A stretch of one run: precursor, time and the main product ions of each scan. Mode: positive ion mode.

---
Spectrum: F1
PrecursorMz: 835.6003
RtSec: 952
mzs: [125.0010, 146.9817, 184.0727, 185.0756, 648.4938, 649.4892, 651.5239, 652.5306, 653.5408, 768.4819, 831.5626, 832.5784, 833.5743, 835.6039]
intensities: [3, 9, 100, 6, 5, 3, 8, 4, 4, 6, 11, 12, 10, 16]

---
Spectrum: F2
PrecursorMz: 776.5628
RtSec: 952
mzs: [120.9652, 125.0005, 131.0882, 146.9816, 184.0725, 185.0739, 361.2704, 387.2839, 388.2872, 390.2722, 635.5472, 647.4951, 719.4596, 754.5407, 772.5396, 773.5252, 774.5551, 776.5642]
intensities: [5, 10, 7, 10, 100, 5, 8, 8, 5, 6, 8, 5, 5, 7, 6, 17, 9, 13]

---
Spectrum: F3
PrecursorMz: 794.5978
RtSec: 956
mzs: [124.9993, 146.9819, 184.0729, 185.0762, 186.0769, 523.4758, 542.4794, 545.4495, 605.5438, 606.5428, 728.5235, 729.5272, 782.5690, 783.5674, 790.6139, 791.5831, 792.5818, 794.5985]
intensities: [6, 17, 100, 8, 5, 5, 4, 7, 9, 6, 8, 4, 12, 4, 4, 9, 10, 18]

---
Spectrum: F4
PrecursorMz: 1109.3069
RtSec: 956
mzs: [146.9810, 184.0732, 185.0763, 198.0848, 545.4604, 571.4601, 669.4397, 670.4556, 695.4608, 706.5369, 707.5328, 728.5182, 729.5170, 733.5573, 754.5292, 755.5366, 756.5592, 804.5527]
intensities: [24, 100, 12, 9, 13, 8, 16, 10, 11, 26, 13, 33, 14, 9, 15, 13, 7, 9]

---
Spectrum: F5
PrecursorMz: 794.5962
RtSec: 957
mzs: [146.9822, 184.0731, 185.0767, 186.0755, 523.4697, 605.5391, 606.5540, 621.4804, 725.5541, 728.5154, 754.5289, 782.5593, 784.5530, 790.5590, 790.6135, 791.5892, 792.5844, 794.5993]
intensities: [15, 100, 9, 3, 5, 7, 6, 3, 3, 12, 4, 6, 3, 4, 4, 4, 10, 18]

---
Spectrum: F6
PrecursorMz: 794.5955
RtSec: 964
mzs: [109.0989, 146.9805, 166.0575, 184.0733, 185.0749, 545.4450, 605.5466, 606.5515, 728.5203, 732.5450, 754.5306, 755.5439, 790.5687, 790.6151, 791.5710, 791.6315, 792.5886, 794.5944]
intensities: [4, 11, 3, 100, 5, 3, 16, 10, 4, 4, 12, 3, 3, 3, 4, 4, 7, 11]

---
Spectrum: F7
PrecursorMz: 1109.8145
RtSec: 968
mzs: [146.9814, 184.0733, 185.0740, 549.4776, 695.4576, 706.5372, 725.5602, 728.5178, 729.5236, 732.5491, 733.5570, 734.5541, 754.5335, 755.5322, 756.5461, 780.5401, 804.5461, 1107.3097]
intensities: [12, 65, 6, 8, 9, 9, 11, 36, 9, 54, 27, 14, 100, 37, 12, 6, 6, 8]

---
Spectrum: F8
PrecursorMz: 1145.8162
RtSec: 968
mzs: [184.0725, 185.0734, 695.4615, 696.4573, 728.5170, 729.5204, 732.5488, 733.5575, 754.5328, 755.5383, 780.5356, 781.5568, 782.5649, 804.5441, 805.5531, 808.5901, 830.5662, 831.5624]
intensities: [59, 9, 11, 9, 32, 12, 16, 12, 100, 30, 12, 16, 8, 18, 18, 12, 15, 9]

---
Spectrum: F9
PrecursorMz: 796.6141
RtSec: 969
mzs: [125.0005, 146.9815, 184.0734, 185.0762, 195.0021, 523.4840, 546.4617, 605.5469, 606.5528, 607.5372, 728.5294, 754.5317, 792.5807, 793.5662, 793.6082, 794.4960, 794.5992, 796.6160]
intensities: [5, 11, 100, 7, 9, 7, 5, 28, 12, 5, 9, 13, 5, 7, 6, 6, 15, 24]

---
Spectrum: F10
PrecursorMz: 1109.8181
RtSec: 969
mzs: [184.0727, 185.0720, 571.4634, 695.4590, 696.4658, 706.5344, 725.5628, 728.5127, 729.5142, 732.5547, 733.5507, 734.5514, 746.5518, 754.5321, 755.5388, 756.5368, 758.5565, 780.5296]
intensities: [52, 12, 7, 19, 8, 13, 8, 17, 12, 51, 29, 11, 7, 100, 36, 21, 8, 9]

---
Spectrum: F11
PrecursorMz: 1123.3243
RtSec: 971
mzs: [146.9808, 184.0733, 185.0778, 571.4623, 695.4622, 696.4567, 706.5272, 728.5194, 732.5480, 733.5431, 754.5290, 755.5367, 756.5370, 758.5638, 780.5483, 781.5532, 782.5661, 804.5416]
intensities: [15, 76, 11, 10, 10, 10, 19, 13, 67, 14, 100, 42, 21, 15, 25, 13, 10, 11]

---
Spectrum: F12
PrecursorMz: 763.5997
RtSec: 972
mzs: [125.0003, 184.0740, 185.0769, 186.0786, 759.5719, 760.5806, 761.5829, 763.5955]
intensities: [3, 100, 13, 4, 19, 27, 14, 3]

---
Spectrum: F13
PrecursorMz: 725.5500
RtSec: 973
mzs: [95.0852, 124.9982, 146.9814, 184.0735, 266.2834, 361.2751, 362.2791, 364.2592, 365.2662, 413.2101, 523.4660, 542.4922, 545.4552, 583.5153, 584.5010, 585.5267, 586.5189, 725.5504]
intensities: [9, 9, 55, 100, 14, 52, 13, 23, 8, 15, 24, 17, 16, 13, 8, 40, 20, 62]

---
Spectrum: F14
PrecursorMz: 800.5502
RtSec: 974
mzs: [146.9833, 147.9889, 184.0722, 195.0040, 599.5024, 608.5489, 621.4890, 728.5123, 729.5302, 754.5302, 755.5486, 786.6074, 796.5078, 796.6110, 797.5168, 797.6201, 798.6236, 800.5558]
intensities: [25, 5, 100, 32, 7, 6, 12, 6, 7, 7, 5, 7, 5, 12, 5, 13, 11, 12]

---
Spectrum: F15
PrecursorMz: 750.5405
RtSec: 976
mzs: [146.9808, 184.0726, 359.2591, 361.2744, 362.2729, 390.2740, 439.2272, 441.2288, 484.2803, 549.4875, 571.4687, 609.5203, 610.5208, 611.5334, 695.4623, 746.5985, 748.5848, 750.5392]
intensities: [50, 100, 6, 24, 7, 21, 7, 7, 6, 17, 12, 9, 6, 6, 12, 6, 42, 39]

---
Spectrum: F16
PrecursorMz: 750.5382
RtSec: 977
mzs: [119.0834, 146.9805, 184.0726, 185.0747, 359.2611, 361.2737, 364.2666, 390.2697, 439.2249, 549.4860, 571.4625, 572.4686, 609.5197, 610.5251, 611.5347, 728.5162, 748.5782, 750.5375]
intensities: [6, 37, 100, 7, 9, 15, 5, 9, 6, 20, 15, 7, 11, 7, 10, 7, 40, 19]

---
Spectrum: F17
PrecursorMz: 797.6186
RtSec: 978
mzs: [124.9961, 146.9807, 184.0727, 185.0764, 195.0016, 266.2526, 341.2984, 605.5455, 606.5510, 607.5538, 754.5175, 758.5706, 780.5453, 781.5444, 793.5748, 794.6019, 795.5894, 797.6163]
intensities: [6, 15, 100, 6, 6, 4, 4, 22, 19, 5, 4, 4, 13, 7, 4, 8, 9, 8]

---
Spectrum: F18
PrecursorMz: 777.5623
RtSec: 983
mzs: [124.9970, 146.9823, 184.0726, 185.0763, 239.2387, 263.2377, 389.3065, 441.2399, 465.2327, 575.5016, 576.5057, 597.4847, 598.4848, 721.4706, 722.4775, 774.5966, 775.5430, 775.6006]
intensities: [7, 100, 74, 7, 8, 6, 11, 7, 11, 47, 11, 49, 17, 16, 8, 9, 6, 7]

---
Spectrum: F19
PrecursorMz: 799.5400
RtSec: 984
mzs: [125.0003, 146.9828, 184.0729, 185.0768, 195.0009, 549.4817, 605.5347, 606.5461, 607.5560, 755.5338, 759.5506, 780.5493, 781.5420, 796.5280, 796.6180, 797.5424, 797.6136, 799.5421]
intensities: [8, 24, 100, 11, 24, 7, 7, 17, 7, 11, 7, 12, 10, 12, 21, 11, 15, 17]

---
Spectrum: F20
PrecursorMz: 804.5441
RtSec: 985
mzs: [146.9816, 184.0722, 185.0760, 313.2688, 601.5103, 603.5285, 621.4772, 622.4882, 623.5018, 625.5063, 625.5673, 749.4998, 754.5157, 754.5491, 780.5519, 801.6665, 802.6766, 804.5508]
intensities: [20, 100, 7, 3, 3, 3, 3, 2, 3, 3, 2, 3, 3, 2, 7, 3, 2, 12]

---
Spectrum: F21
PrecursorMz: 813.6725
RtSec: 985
mzs: [124.9996, 146.9805, 184.0720, 185.0743, 186.0783, 207.9966, 627.5261, 628.5296, 758.5689, 780.5411, 781.5553, 809.5862, 810.5859, 811.5949, 811.6682, 813.6788]
intensities: [3, 3, 100, 11, 2, 4, 10, 5, 5, 4, 4, 4, 8, 3, 6, 8]

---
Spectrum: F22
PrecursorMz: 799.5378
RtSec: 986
mzs: [146.9805, 167.9833, 184.0722, 185.0759, 195.0034, 267.2629, 575.4957, 597.4732, 606.5463, 754.5309, 755.5435, 761.6025, 780.5417, 796.5121, 796.6088, 797.4925, 797.6171, 799.5433]
intensities: [23, 7, 100, 14, 14, 8, 6, 6, 10, 6, 7, 5, 15, 11, 20, 10, 12, 15]

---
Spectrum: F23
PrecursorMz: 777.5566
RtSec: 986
mzs: [95.0894, 121.1020, 123.1166, 146.9813, 184.0715, 185.0740, 263.2306, 465.2357, 575.4980, 576.4984, 597.4814, 598.4886, 721.4697, 722.4717, 754.5408, 774.6034, 775.5414, 775.6012]
intensities: [5, 5, 5, 100, 80, 9, 6, 11, 32, 9, 48, 17, 17, 8, 6, 9, 5, 6]

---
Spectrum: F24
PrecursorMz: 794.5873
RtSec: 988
mzs: [123.1160, 146.9818, 184.0721, 185.0744, 265.2518, 339.2833, 575.4951, 605.5463, 606.5499, 607.5497, 651.5340, 728.5268, 758.5787, 780.5476, 781.5624, 790.5536, 790.5980, 792.5839]
intensities: [7, 21, 100, 11, 4, 5, 5, 76, 30, 7, 6, 6, 6, 18, 8, 5, 5, 13]

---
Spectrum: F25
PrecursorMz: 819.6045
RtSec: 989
mzs: [146.9813, 184.0723, 185.0751, 198.9735, 549.4844, 571.4636, 572.4624, 631.5693, 754.5332, 755.5400, 758.5636, 759.5526, 760.5626, 780.5425, 781.5474, 815.6190, 817.5993, 819.6055]
intensities: [15, 100, 11, 7, 6, 6, 7, 6, 16, 5, 14, 5, 5, 5, 5, 4, 4, 5]

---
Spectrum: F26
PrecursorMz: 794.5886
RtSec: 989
mzs: [146.9800, 184.0732, 185.0770, 186.0772, 265.2522, 603.5382, 605.5468, 606.5515, 607.5594, 651.5388, 758.5801, 780.5460, 781.5476, 790.6092, 791.5334, 791.5537, 792.5806, 794.5887]
intensities: [9, 100, 10, 4, 8, 4, 49, 26, 8, 5, 4, 16, 8, 4, 4, 5, 15, 6]

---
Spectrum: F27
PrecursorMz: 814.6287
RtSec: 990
mzs: [124.9993, 146.9808, 184.0731, 185.0777, 207.9977, 341.3050, 575.5074, 627.5341, 628.5338, 629.5377, 758.5701, 780.5526, 781.5507, 810.5825, 811.6026, 811.6561, 812.5416, 812.6142]
intensities: [2, 4, 100, 7, 5, 3, 2, 13, 10, 4, 5, 6, 2, 5, 4, 5, 7, 10]

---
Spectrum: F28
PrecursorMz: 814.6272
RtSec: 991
mzs: [109.1002, 124.9999, 146.9816, 184.0744, 185.0758, 186.0799, 207.9988, 341.3038, 627.5342, 628.5357, 629.5418, 758.5635, 759.5684, 780.5479, 811.6103, 811.6624, 812.5383, 812.6141]
intensities: [2, 3, 5, 100, 5, 3, 3, 5, 14, 9, 3, 6, 3, 5, 6, 3, 7, 19]

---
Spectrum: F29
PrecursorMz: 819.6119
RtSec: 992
mzs: [146.9814, 184.0743, 185.0761, 186.0827, 198.9738, 549.4800, 571.4714, 572.4863, 631.5596, 636.5228, 754.5348, 758.5742, 759.5724, 760.5625, 780.5433, 781.5613, 816.5496, 819.6061]
intensities: [17, 100, 14, 9, 9, 6, 7, 6, 7, 6, 14, 5, 5, 6, 6, 5, 6, 30]

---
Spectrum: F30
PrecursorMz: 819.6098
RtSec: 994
mzs: [146.9823, 184.0740, 185.0777, 186.0756, 198.9779, 549.4914, 571.4712, 695.4689, 721.4985, 754.5406, 758.5730, 759.5735, 760.5831, 781.5439, 815.6283, 816.6364, 817.6663, 819.6124]
intensities: [14, 100, 16, 4, 6, 7, 5, 5, 4, 11, 8, 11, 9, 5, 5, 7, 5, 18]

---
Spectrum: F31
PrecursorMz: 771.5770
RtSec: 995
mzs: [125.0003, 146.9817, 164.0097, 184.0745, 185.0769, 186.0788, 597.4818, 627.5355, 721.4761, 754.5383, 755.5455, 758.5710, 759.5771, 766.5778, 767.5760, 768.5792, 769.5789, 771.5886]
intensities: [3, 8, 2, 100, 8, 3, 4, 4, 3, 3, 3, 16, 11, 3, 12, 10, 4, 2]

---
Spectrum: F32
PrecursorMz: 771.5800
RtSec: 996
mzs: [146.9826, 184.0743, 185.0770, 186.0773, 575.5027, 597.4869, 627.5330, 628.5378, 721.4763, 754.5331, 755.5408, 758.5700, 759.5685, 760.5784, 766.5711, 767.5812, 768.5728, 769.5720]
intensities: [9, 100, 14, 5, 3, 6, 5, 4, 3, 6, 3, 20, 10, 3, 3, 16, 17, 7]

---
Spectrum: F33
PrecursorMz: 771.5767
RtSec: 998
mzs: [146.9811, 184.0736, 185.0764, 186.0782, 597.4845, 598.4874, 627.5309, 628.5377, 721.4774, 722.4716, 754.5378, 758.5675, 759.5708, 760.5809, 766.5694, 767.5756, 768.5753, 769.5746]
intensities: [10, 100, 13, 4, 7, 3, 5, 3, 5, 3, 4, 16, 10, 3, 4, 17, 17, 6]

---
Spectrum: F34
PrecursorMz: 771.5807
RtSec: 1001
mzs: [146.9818, 184.0744, 185.0764, 186.0790, 575.4993, 597.4854, 627.5353, 628.5362, 721.4733, 754.5295, 755.5370, 758.5705, 759.5725, 760.5778, 766.5731, 767.5759, 768.5767, 769.5624]
intensities: [6, 100, 14, 3, 2, 4, 2, 3, 2, 3, 3, 15, 6, 2, 3, 17, 15, 6]

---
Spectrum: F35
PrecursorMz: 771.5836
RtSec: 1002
mzs: [124.9990, 146.9804, 184.0734, 185.0762, 186.0781, 597.4836, 627.5330, 628.5369, 732.5551, 754.5283, 758.5703, 759.5717, 760.5770, 766.5765, 767.5751, 768.5734, 769.5732]
intensities: [5, 13, 100, 13, 4, 3, 3, 4, 3, 2, 11, 6, 2, 5, 19, 12, 6]

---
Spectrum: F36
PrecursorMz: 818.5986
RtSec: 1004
mzs: [125.0029, 146.9815, 184.0732, 185.0756, 186.0737, 198.9745, 631.5602, 754.5383, 758.5684, 759.5636, 780.5535, 814.5641, 814.6279, 815.6499, 815.6953, 816.5709, 816.6288, 818.6085]
intensities: [5, 17, 100, 15, 8, 5, 5, 4, 7, 7, 12, 4, 9, 8, 8, 4, 5, 17]

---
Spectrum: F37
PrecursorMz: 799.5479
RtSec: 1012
mzs: [125.0004, 146.9815, 184.0732, 185.0766, 194.9997, 575.5051, 606.5456, 607.5481, 759.5706, 780.5461, 784.5845, 785.5886, 788.5498, 792.5806, 795.5905, 796.5870, 797.5835, 799.5479]
intensities: [3, 16, 100, 8, 7, 3, 5, 3, 4, 7, 3, 3, 6, 4, 3, 21, 21, 5]

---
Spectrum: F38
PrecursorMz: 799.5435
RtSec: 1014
mzs: [125.0002, 146.9803, 166.0620, 184.0730, 185.0754, 195.0022, 606.5509, 607.5583, 755.5275, 780.5461, 781.5482, 784.5799, 785.5830, 788.5493, 795.5966, 796.5856, 797.5875, 799.5516]
intensities: [3, 12, 3, 100, 6, 8, 3, 3, 3, 3, 3, 7, 6, 5, 3, 25, 11, 6]

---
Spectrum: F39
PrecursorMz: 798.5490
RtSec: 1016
mzs: [146.9805, 184.0733, 185.0761, 195.0019, 575.4944, 605.5521, 606.5499, 780.5448, 781.5525, 782.5445, 784.5773, 785.5817, 786.5944, 788.5529, 794.5932, 795.5933, 796.5884, 798.5499]
intensities: [11, 100, 15, 5, 4, 5, 8, 8, 5, 4, 8, 5, 3, 6, 8, 5, 26, 9]

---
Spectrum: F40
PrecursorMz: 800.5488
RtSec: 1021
mzs: [146.9821, 184.0733, 185.0748, 195.0023, 601.5049, 780.5471, 781.5492, 782.5562, 784.5839, 785.5878, 786.5851, 788.5512, 790.5245, 791.5527, 792.5802, 796.5861, 797.5898, 798.5474]
intensities: [12, 100, 12, 15, 4, 11, 9, 5, 6, 8, 5, 7, 10, 7, 6, 21, 25, 12]

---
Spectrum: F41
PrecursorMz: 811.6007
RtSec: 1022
mzs: [146.9810, 184.0741, 185.0757, 207.9985, 341.3029, 624.5091, 627.5323, 628.5371, 749.4999, 755.4995, 780.5490, 806.5610, 807.5682, 808.5781, 809.5894, 811.5975]
intensities: [8, 100, 7, 7, 5, 3, 13, 6, 2, 2, 3, 4, 7, 15, 8, 4]

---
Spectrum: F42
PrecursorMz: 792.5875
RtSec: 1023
mzs: [120.9657, 124.9992, 146.9819, 164.0079, 184.0741, 185.0762, 605.5477, 606.5517, 627.5363, 649.5153, 650.5202, 653.5485, 780.5480, 788.5560, 788.6107, 789.6171, 790.5366, 792.5906]
intensities: [5, 3, 7, 6, 100, 5, 8, 5, 2, 3, 2, 3, 6, 4, 4, 6, 20, 32]

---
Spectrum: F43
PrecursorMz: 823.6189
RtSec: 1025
mzs: [146.9814, 184.0725, 185.0737, 226.9506, 463.2216, 549.4903, 571.4825, 572.4770, 695.4602, 754.5423, 755.5306, 780.5455, 781.5381, 806.5687, 812.5203, 819.5883, 820.5651, 821.5205]
intensities: [19, 100, 13, 5, 5, 6, 6, 5, 4, 13, 7, 5, 5, 7, 5, 10, 5, 7]

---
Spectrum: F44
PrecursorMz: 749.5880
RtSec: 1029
mzs: [146.9801, 184.0721, 185.0762, 605.5456, 606.5509, 611.5304, 612.5387, 745.5864, 746.5811, 747.5850, 749.5771]
intensities: [9, 100, 15, 9, 10, 5, 5, 7, 18, 10, 15]

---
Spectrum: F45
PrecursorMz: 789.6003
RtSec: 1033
mzs: [146.9822, 164.0080, 184.0738, 185.0756, 186.0784, 187.0775, 603.5378, 605.5476, 606.5472, 649.5189, 650.5167, 651.5032, 729.4841, 730.4915, 780.5689, 785.5874, 786.5970, 787.6078]
intensities: [5, 3, 100, 12, 3, 2, 4, 7, 2, 5, 4, 2, 4, 4, 3, 15, 26, 6]

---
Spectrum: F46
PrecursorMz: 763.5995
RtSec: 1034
mzs: [125.0012, 146.9829, 184.0737, 185.0770, 186.0777, 578.5217, 627.5562, 759.5696, 760.5754, 761.5799]
intensities: [4, 4, 100, 13, 7, 4, 3, 18, 14, 6]

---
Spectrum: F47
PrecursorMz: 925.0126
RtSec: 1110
mzs: [566.9675, 789.9870, 922.0099, 923.0097]
intensities: [2, 8, 100, 35]

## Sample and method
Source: Homo sapiens
Acquired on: maXis
Extract: ethyl acetate:methanol:water 2:2:1
Material: lung tissue
Clinical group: cystic fibrosis
Project: Cystic Fibrosis Human lung tissue
